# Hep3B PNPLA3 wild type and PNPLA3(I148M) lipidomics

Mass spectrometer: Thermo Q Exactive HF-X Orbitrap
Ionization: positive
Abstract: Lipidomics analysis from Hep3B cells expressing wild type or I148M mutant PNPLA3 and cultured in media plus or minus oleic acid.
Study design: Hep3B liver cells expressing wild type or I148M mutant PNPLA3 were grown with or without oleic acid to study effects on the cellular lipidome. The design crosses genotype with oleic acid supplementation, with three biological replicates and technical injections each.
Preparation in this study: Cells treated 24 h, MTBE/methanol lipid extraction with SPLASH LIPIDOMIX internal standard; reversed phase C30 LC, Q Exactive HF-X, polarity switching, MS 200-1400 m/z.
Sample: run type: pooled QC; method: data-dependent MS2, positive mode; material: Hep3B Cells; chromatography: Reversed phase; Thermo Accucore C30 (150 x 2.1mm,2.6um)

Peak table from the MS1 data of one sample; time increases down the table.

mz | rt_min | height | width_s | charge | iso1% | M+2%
648.627 | 16.52 | 2.1e5 | 4 | 1 | 47 | 26
630.618 | 16.52 | 2.9e5 | 5 | 1 | 44 | -
798.681 | 16.54 | 4.6e5 | 5 | 1 | 54 | 17
1268.095 | 16.54 | 2.5e5 | 8 | 1 | 93 | -
619.527 | 16.55 | 1.3e6 | 5 | 1 | 44 | 10
634.613 | 16.55 | 5.9e5 | 5 | 1 | 49 | 23
780.670 | 16.55 | 2.6e5 | 6 | 1 | 49 | 20
1216.064 | 16.55 | 2.1e5 | 4 | 1 | 82 | 34
614.571 | 16.56 | 2.3e6 | 4 | 1 | 39 | 8
341.305 | 16.56 | 1.7e6 | 5 | 1 | 23 | 3
642.602 | 16.56 | 1.4e6 | 5 | 1 | 41 | 10
579.534 | 16.56 | 1.4e6 | 5 | 1 | 45 | 9
616.602 | 16.56 | 1.1e6 | 4 | 1 | 46 | 14
313.273 | 16.56 | 8.1e5 | 9 | 1 | 21 | -
635.501 | 16.56 | 2.2e5 | 5 | 1 | 47 | -
790.686 | 16.56 | 2.5e5 | 10 | - | - | -
605.550 | 16.57 | 1.5e6 | 5 | 1 | 45 | 9
1242.080 | 16.57 | 3.4e5 | 4 | 1 | 79 | 45
654.602 | 16.57 | 2.0e5 | 5 | 1 | 51 | -
668.617 | 16.58 | 2.1e6 | 11 | 1 | 48 | 12
645.542 | 16.58 | 2.1e6 | 5 | 1 | 42 | 10
661.516 | 16.58 | 3.7e5 | 5 | 1 | 44 | 14
580.602 | 16.68 | 5.2e5 | 5 | 1 | 45 | 9
264.268 | 16.71 | 4.5e5 | 5 | 1 | 22 | -
693.688 | 16.72 | 9.6e5 | 5 | 1 | 49 | 14
612.607 | 16.72 | 8.8e5 | 5 | 1 | 46 | 18
1318.232 | 16.72 | 4.6e5 | 4 | 1 | 105 | 41
686.585 | 16.72 | 2.8e5 | 5 | 1 | 50 | -
677.693 | 16.72 | 1.7e5 | 5 | 1 | 52 | -
692.666 | 16.73 | 7.8e5 | 6 | - | - | -
721.717 | 16.73 | 3.9e5 | 5 | 1 | 61 | 18
974.749 | 16.73 | 2.5e5 | 5 | 1 | 71 | -
707.704 | 16.73 | 1.8e5 | 5 | 1 | 51 | -
1040.969 | 16.77 | 3.1e5 | 6 | 1 | 70 | 25
808.621 | 16.77 | 2.7e5 | 5 | 1 | 49 | -
967.879 | 16.78 | 1.5e6 | 6 | 1 | 70 | 26
1012.937 | 16.78 | 1.2e6 | 6 | 1 | 69 | 26
947.911 | 16.78 | 4.7e5 | 6 | 1 | 67 | 24
606.618 | 16.88 | 2.4e6 | 5 | 1 | 42 | 10
667.671 | 16.88 | 2.1e5 | 5 | 1 | 54 | -
622.613 | 16.89 | 2.1e6 | 5 | 1 | 45 | 10
666.653 | 16.89 | 3.4e5 | 6 | - | - | -
586.592 | 16.89 | 2.5e5 | 5 | 1 | 40 | -
644.595 | 16.90 | 1.1e6 | 5 | 1 | 46 | 10
656.634 | 16.91 | 1.7e5 | 6 | 1 | 47 | -
828.647 | 16.97 | 1.1e6 | 6 | 1 | 53 | 18
1082.318 | 16.97 | 6.8e5 | 3 | 1 | 84 | 73
1081.307 | 16.97 | 4.2e5 | 3 | - | - | -
687.629 | 16.97 | 2.3e5 | 10 | 1 | 39 | 13
1054.296 | 16.98 | 2.6e6 | 4 | 1 | 106 | 95
876.646 | 17.06 | 3.2e5 | 5 | 1 | 57 | -
834.678 | 17.08 | 5.8e5 | 5 | 1 | 57 | 15
812.697 | 17.09 | 1.9e6 | 5 | 1 | 51 | -
794.686 | 17.09 | 1.0e6 | 5 | 1 | 55 | 15
633.635 | 17.09 | 2.3e5 | 6 | 1 | 24 | -
841.715 | 17.11 | 1.2e6 | 15 | 1 | 56 | 20
1318.232 | 17.12 | 1.8e5 | 4 | 1 | 80 | 52
670.610 | 17.13 | 1.8e6 | 5 | 1 | 44 | 11
692.666 | 17.13 | 5.2e5 | 5 | - | - | -
693.688 | 17.13 | 3.9e5 | 5 | 1 | 60 | 17
262.253 | 17.13 | 1.7e5 | 5 | 1 | 19 | -
612.607 | 17.13 | 3.4e5 | 4 | 1 | 45 | -
686.585 | 17.14 | 1.7e5 | 5 | 1 | 44 | 15
802.632 | 17.15 | 7.7e5 | 6 | 1 | 49 | 12
644.634 | 17.24 | 2.9e5 | 5 | - | - | -
662.644 | 17.24 | 1.9e5 | 5 | - | - | -
870.694 | 17.29 | 7.4e5 | 15 | 1 | 57 | 19
844.678 | 17.29 | 5.8e5 | 22 | 1 | 52 | -
776.652 | 17.29 | 1.8e5 | 18 | 1 | 55 | 17
852.646 | 17.30 | 1.2e6 | 5 | 1 | 60 | 17
837.681 | 17.33 | 6.6e5 | 12 | - | - | -
846.676 | 17.33 | 1.9e5 | 21 | - | - | -
384.325 | 17.34 | 2.9e5 | 94 | - | - | -
984.905 | 17.35 | 3.3e5 | 3 | 1 | 88 | -
1012.937 | 17.36 | 2.4e6 | 6 | 1 | 72 | 26
1040.969 | 17.36 | 6.6e5 | 5 | 1 | 65 | 25
1026.953 | 17.36 | 2.7e5 | 5 | 1 | 73 | -
989.861 | 17.37 | 3.9e5 | 5 | 1 | 75 | -
1011.916 | 17.37 | 3.5e5 | 6 | - | - | -
998.922 | 17.37 | 2.4e5 | 5 | 1 | 73 | 30
947.910 | 17.37 | 8.3e5 | 5 | 1 | 67 | 25
838.685 | 17.37 | 3.3e5 | 12 | - | - | -
852.684 | 17.37 | 2.6e5 | 19 | 1 | 62 | 23
1164.833 | 17.40 | 1.9e5 | 5 | 1 | 80 | 32
620.633 | 17.42 | 7.0e5 | 5 | 1 | 40 | 11
658.611 | 17.43 | 4.6e5 | 7 | 1 | 49 | 13
618.618 | 17.44 | 1.6e6 | 7 | 1 | 47 | -
636.628 | 17.44 | 9.7e5 | 7 | 1 | 47 | 12
1128.315 | 17.47 | 2.5e6 | 4 | 1 | 110 | -
1156.337 | 17.47 | 5.6e5 | 4 | 1 | 100 | 87
1155.326 | 17.47 | 3.3e5 | 4 | - | - | -
673.574 | 17.49 | 3.0e5 | 5 | 1 | 39 | 18
1288.112 | 17.49 | 2.8e5 | 5 | 1 | 89 | 38
1283.157 | 17.50 | 5.7e5 | 5 | 1 | 93 | 44
1266.130 | 17.51 | 1.7e6 | 5 | 1 | 89 | 43
1311.187 | 17.51 | 1.5e6 | 5 | 1 | 84 | 40
668.617 | 17.51 | 5.2e5 | 7 | 1 | 46 | -
1339.220 | 17.51 | 3.2e5 | 4 | 1 | 107 | 44
395.351 | 17.51 | 2.5e5 | 4 | 1 | 30 | -
1310.167 | 17.51 | 2.0e5 | 5 | - | - | -
